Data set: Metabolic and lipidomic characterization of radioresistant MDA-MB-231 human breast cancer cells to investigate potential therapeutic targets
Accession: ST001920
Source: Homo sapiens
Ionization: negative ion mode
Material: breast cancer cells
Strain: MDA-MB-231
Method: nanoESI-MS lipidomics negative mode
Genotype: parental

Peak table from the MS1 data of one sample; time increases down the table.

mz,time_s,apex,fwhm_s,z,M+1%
732.4,103,2.7e3,10,-,-
642.1,103,2.7e3,13,-,-
835.6,103,5.2e3,5,-,-
595.9,103,4.0e3,5,-,-
618.1,103,3.3e3,9,-,-
719.6,103,2.7e3,8,-,-
757.8,103,2.7e3,1,-,-
616.9,103,2.6e3,1,-,-
1068.7,103,2.4e3,5,-,-
641.2,103,2.3e3,7,1,59
610.3,103,5.8e3,10,-,-
590.1,103,4.3e3,8,-,-
888.6,103,3.9e3,5,-,-
640.0,103,3.1e3,3,-,-
591.0,103,2.8e3,3,-,-
633.2,103,2.6e3,2,-,-
560.4,103,5.5e3,8,-,-
592.0,103,4.2e3,6,-,-
551.1,103,3.7e3,5,-,-
776.6,103,3.6e3,6,-,-
613.9,103,3.5e3,8,-,-
774.5,103,3.3e3,4,-,-
577.2,103,3.0e3,4,-,-
809.7,103,3.0e3,3,-,-
792.5,103,2.8e3,8,-,-
568.1,103,5.6e3,4,-,-
789.1,103,4.8e3,2,-,-
484.2,103,2.6e3,8,-,-
596.2,103,6.1e3,8,-,-
558.3,103,5.2e3,7,-,-
581.1,103,4.8e3,5,-,-
557.3,103,4.1e3,4,-,-
582.0,103,3.6e3,2,-,-
835.2,103,3.3e3,2,-,-
832.2,103,2.7e3,6,-,-
1063.4,103,2.7e3,1,1,63
549.4,103,2.5e3,4,-,-
793.5,104,2.4e3,6,-,-
582.5,104,6.1e3,3,-,-
807.5,104,5.8e3,5,-,-
